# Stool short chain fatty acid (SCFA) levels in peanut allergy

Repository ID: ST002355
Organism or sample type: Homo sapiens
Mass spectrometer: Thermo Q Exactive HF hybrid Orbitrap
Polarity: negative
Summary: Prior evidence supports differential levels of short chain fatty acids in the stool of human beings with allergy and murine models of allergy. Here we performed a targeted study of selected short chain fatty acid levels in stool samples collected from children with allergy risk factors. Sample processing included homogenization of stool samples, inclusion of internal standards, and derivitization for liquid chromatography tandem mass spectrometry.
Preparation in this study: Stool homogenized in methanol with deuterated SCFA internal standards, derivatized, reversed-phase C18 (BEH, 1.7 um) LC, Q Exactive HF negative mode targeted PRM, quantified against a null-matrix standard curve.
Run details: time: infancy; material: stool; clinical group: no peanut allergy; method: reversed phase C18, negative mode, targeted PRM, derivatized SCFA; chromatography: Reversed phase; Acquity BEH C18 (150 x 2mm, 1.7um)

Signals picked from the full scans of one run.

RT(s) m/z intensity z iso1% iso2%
417 320.8916 5.3e3 - - -
417 322.0663 1.9e4 - - -
417 276.0606 1.3e4 - - -
417 313.9908 1.2e4 - - -
417 163.9408 9.4e3 - - -
417 197.9228 8.4e3 - - -
417 151.0393 7.2e3 - - -
417 481.8776 6.8e3 - - -
417 249.0307 5.3e3 - - -
417 187.8884 4.9e3 - - -
418 215.0095 2.4e4 - - -
418 306.9617 1.1e4 - - -
418 348.8599 4.9e3 - - -
418 304.9640 1.7e4 - - -
418 216.9666 7.7e3 - - -
418 169.0865 6.9e3 - - -
418 180.9122 5.1e3 - - -
418 235.8614 1.1e4 - - -
418 339.9092 7.6e3 - - -
418 352.9960 6.7e3 - - -
418 247.9627 6.7e3 - - -
418 276.9227 6.1e3 - - -
418 214.8919 1.3e4 - - -
418 244.9399 8.8e3 - - -
418 164.9987 5.2e3 - - -
419 188.8872 5.0e3 - - -
419 159.8862 4.8e3 - - -
419 271.9024 4.8e3 - - -
419 213.1601 1.6e4 - - -
419 166.9073 1.5e4 - - -
419 365.8899 1.1e4 - - -
419 316.8879 1.1e4 - - -
419 352.8728 7.3e3 - - -
419 191.1074 6.9e3 - - -
419 290.9497 6.0e3 - - -
419 354.8963 5.9e3 - - -
419 171.0195 5.5e3 - - -
419 314.8746 4.8e3 - - -
420 182.9213 2.3e4 - - -
420 174.9967 2.1e4 - - -
420 199.8992 9.5e3 - - -
420 184.9183 9.5e3 - - -
420 188.9072 8.1e3 - - -
420 237.9247 7.9e3 - - -
420 155.0455 5.5e3 - - -
420 382.9122 4.7e3 - - -
420 316.0944 2.3e4 - - -
420 300.9197 5.5e3 - - -
421 199.8990 8.6e3 - - -
421 326.8550 5.1e3 - - -
421 295.9057 5.1e3 - - -
421 199.0586 4.8e3 - - -
421 411.8556 5.6e3 - - -
421 163.0394 5.3e3 - - -
421 180.8131 6.5e3 - - -
421 363.8893 5.4e3 - - -
421 179.9808 4.6e3 - - -
422 417.9259 7.7e3 - - -
422 192.9707 6.9e3 - - -
422 174.9147 2.3e4 - - -
422 235.8618 1.3e4 - - -
422 180.9294 1.1e4 - - -
422 424.8191 1.0e4 - - -
422 187.8733 5.1e3 - - -
422 192.9324 4.6e3 - - -
422 292.8709 4.6e3 - - -
422 229.9374 9.0e3 - - -
422 323.9388 6.3e3 - - -
422 390.8926 4.9e3 - - -
422 241.8827 1.8e4 - - -
422 288.9538 1.3e4 - - -
422 199.8991 8.7e3 - - -
422 289.8908 5.6e3 - - -
422 396.8825 5.3e3 - - -
423 275.9066 9.5e3 - - -
423 182.9456 7.0e3 - - -
423 259.9196 6.0e3 - - -
423 369.9225 5.0e3 - - -
423 240.9111 2.0e4 - - -
423 157.0499 8.7e3 - - -
423 224.9134 7.7e3 - - -
423 324.8594 7.4e3 - - -
423 410.8134 4.9e3 - - -
423 182.9212 2.1e4 - - -
423 213.1599 5.4e3 - - -
423 402.8996 5.4e3 - - -
423 201.0766 5.3e3 - - -
423 209.0947 5.2e3 - - -
423 169.0865 5.1e3 - - -
423 167.0708 5.0e3 - - -
423 492.8066 4.8e3 - - -
423 380.9236 4.7e3 - - -
423 191.9315 1.3e4 - - -
423 168.9233 1.1e4 - - -
423 159.8862 5.8e3 - - -
423 420.8605 5.8e3 - - -
423 155.8735 5.8e3 - - -
423 158.0145 5.5e3 - - -
423 365.9029 5.5e3 - - -
423 188.1006 5.2e3 - - -
423 287.9132 4.9e3 - - -
423 154.0139 4.7e3 - - -
424 237.9563 6.7e3 - - -
424 392.8472 5.2e3 - - -
424 214.9485 5.2e3 - - -
424 355.8940 4.7e3 - - -
424 177.9518 4.8e3 - - -
425 312.9359 9.3e3 - - -
425 280.9387 5.7e3 - - -
425 199.8993 9.6e3 - - -
425 354.8968 5.5e3 - - -
425 356.9247 4.8e3 - - -
425 295.9058 5.0e3 - - -
425 287.0450 1.3e4 - - -
425 243.0109 6.4e3 - - -
425 241.0391 5.9e3 - - -
425 456.8796 5.3e3 - - -
425 174.8868 4.8e3 - - -
426 174.9968 2.2e4 - - -
426 235.9907 1.3e4 - - -
426 181.0160 1.1e4 - - -
426 482.8783 6.2e3 - - -
426 207.9843 6.1e3 - - -
426 316.9067 5.8e3 - - -
426 489.8304 6.3e3 - - -
426 196.9436 5.3e3 - - -
426 165.9301 4.9e3 - - -
426 198.0791 4.7e3 - - -
426 215.0098 2.5e4 - - -
426 166.9261 2.1e4 - - -
426 189.0166 5.5e3 - - -
427 182.9212 2.5e4 - - -
427 434.8738 5.1e3 - - -
427 438.8748 7.8e3 - - -
427 198.9224 6.1e3 - - -
427 468.8976 4.9e3 - - -
428 182.9211 2.1e4 - - -
428 344.9797 4.6e3 - - -
428 453.9274 5.1e3 - - -
428 363.8766 5.0e3 - - -
428 237.9562 4.6e3 - - -
428 179.9807 5.1e3 - - -
429 227.0926 2.2e4 - - -
429 265.8904 1.6e4 - - -
429 199.8992 7.8e3 - - -
429 210.9291 5.6e3 - - -
429 272.9447 5.6e3 - - -
429 283.9298 4.8e3 - - -
429 405.8770 9.2e3 - - -
429 164.0460 8.1e3 - - -
429 249.9052 6.9e3 - - -
429 441.8935 5.4e3 - - -
430 235.9901 1.3e4 - - -
430 199.8992 1.0e4 - - -
430 168.0021 9.2e3 - - -
430 463.8969 7.8e3 - - -
430 243.0103 6.4e3 - - -
430 237.9078 5.5e3 - - -
430 193.9264 5.5e3 - - -
430 401.8831 5.1e3 - - -
430 174.9964 2.3e4 - - -
430 181.0157 1.1e4 - - -
430 284.9325 5.4e3 - - -
431 332.9228 9.7e3 - - -
431 301.0311 5.4e3 - - -
431 308.9076 5.5e3 - - -
431 183.9128 5.1e3 - - -
431 384.8758 5.0e3 - - -
431 289.8908 4.9e3 - - -
431 273.9189 1.1e4 - - -
431 287.6122 7.5e3 - - -
431 384.8632 6.6e3 - - -
431 280.9387 5.3e3 - - -
432 429.8605 1.1e4 - - -
432 219.9312 7.3e3 - - -
432 295.8822 6.4e3 - - -
432 377.8445 5.9e3 - - -
432 301.0796 5.6e3 - - -
432 264.9098 5.2e3 - - -
432 254.9419 5.2e3 - - -
432 339.9120 8.7e3 - - -
432 294.9857 1.4e4 - - -
432 171.0195 5.6e3 - - -
433 326.8550 5.2e3 - - -
433 242.8762 6.9e3 - - -
433 237.8977 5.6e3 - - -
433 216.9371 5.0e3 - - -
433 220.9128 5.2e3 - - -
433 166.9427 4.9e3 - - -
433 194.9665 5.2e3 - - -
433 158.0145 5.0e3 - - -
434 382.9121 4.8e3 - - -
434 248.8909 4.7e3 - - -
434 174.9142 2.4e4 - - -
434 174.9979 1.3e4 - - -
434 324.9432 5.9e3 - - -
434 317.8928 5.7e3 - - -
434 256.9375 5.5e3 - - -
434 237.9562 5.1e3 - - -
434 239.1231 5.1e3 - - -
